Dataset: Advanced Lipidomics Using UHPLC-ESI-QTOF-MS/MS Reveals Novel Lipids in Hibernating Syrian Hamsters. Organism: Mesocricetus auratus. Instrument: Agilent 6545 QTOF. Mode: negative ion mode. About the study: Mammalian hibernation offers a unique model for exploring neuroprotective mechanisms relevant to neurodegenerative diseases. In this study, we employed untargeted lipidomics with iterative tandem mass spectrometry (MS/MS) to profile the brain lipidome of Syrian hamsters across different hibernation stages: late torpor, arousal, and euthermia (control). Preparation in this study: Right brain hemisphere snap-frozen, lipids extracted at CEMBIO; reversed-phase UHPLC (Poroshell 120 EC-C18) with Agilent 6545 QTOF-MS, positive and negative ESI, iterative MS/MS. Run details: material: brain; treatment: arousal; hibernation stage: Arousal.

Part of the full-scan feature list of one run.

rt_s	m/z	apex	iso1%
447	771.516	7.2e2	-
448	861.548	1.3e3	-
448	1572.897	1.1e3	80
448	199.170	9.3e2	-
448	855.534	6.8e2	-
448	770.513	1.7e3	-
448	860.542	9.0e2	-
450	241.180	7.7e2	-
450	821.532	8.6e2	-
451	1175.775	1.6e3	91
451	869.599	1.3e3	44
451	951.601	7.9e2	-
451	793.534	7.2e2	-
451	831.436	1.3e3	31
452	954.565	4.6e3	45
452	1036.568	1.8e3	-
452	816.554	1.2e3	50
452	1118.570	8.8e2	67
452	727.452	8.0e2	-
452	879.535	7.9e2	-
453	225.160	3.8e3	-
453	1037.572	1.0e3	-
454	110.007	1.4e3	-
454	973.519	6.7e2	-
454	794.534	1.2e3	41
455	111.004	2.5e3	-
455	892.596	1.7e3	26
455	972.516	9.9e2	-
455	1002.543	8.9e2	-
456	972.593	2.3e3	78
456	891.516	9.1e2	43
456	501.415	3.4e3	-
456	719.501	9.3e2	58
456	109.010	7.5e2	-
457	808.510	3.7e3	-
457	784.548	1.0e3	44
457	393.317	8.7e2	-
457	952.508	7.8e2	52
457	920.540	1.9e3	54
457	1054.595	1.1e3	59
457	860.484	6.7e2	-
458	1009.518	1.5e3	46
458	502.418	1.0e3	-
458	820.465	9.3e2	50
458	866.491	8.1e2	60
458	1034.510	6.7e2	-
458	890.513	1.8e3	-
458	638.265	1.1e3	42
458	966.507	9.4e2	49
458	884.502	8.6e2	39
459	808.547	3.8e3	53
459	395.313	2.5e3	-
459	870.504	2.0e3	67
459	1090.518	1.8e3	49
459	394.317	9.9e2	-
459	556.261	8.8e2	-
459	1008.515	2.6e3	-
459	127.054	2.4e3	-
459	847.491	1.3e3	55
459	698.285	8.6e2	-
459	616.283	7.8e2	-
460	720.269	6.7e2	-
460	236.102	6.7e2	-
461	809.514	1.7e3	-
462	509.456	1.0e3	-
462	186.113	8.0e2	-
462	882.457	7.5e2	-
462	898.570	1.1e3	-
463	932.573	8.4e2	63
464	944.559	1.1e3	49
464	867.574	9.9e2	-
464	626.535	7.5e2	-
464	963.456	6.9e2	63
464	784.593	1.4e3	70
464	881.452	1.2e3	-
464	1168.586	1.1e3	83
464	948.573	1.1e3	60
464	777.467	1.0e3	54
464	1026.562	8.1e2	45
465	1086.583	2.3e3	63
465	255.196	6.6e2	-
465	811.531	2.5e3	35
465	688.491	2.2e3	45
466	925.580	6.7e2	-
466	620.525	2.9e3	51
466	661.480	9.7e2	49
466	879.591	6.7e2	-
467	746.512	2.5e3	-
467	469.299	2.1e3	-
467	981.570	7.1e2	-
467	519.284	1.1e3	-
468	832.509	1.6e3	53
468	958.588	7.8e2	-
468	873.506	9.3e2	48
469	1034.531	1.9e3	-
469	747.515	1.1e3	-
469	271.227	1.0e3	-
469	914.512	8.2e2	73
469	614.536	7.7e2	64
469	892.507	6.7e2	-
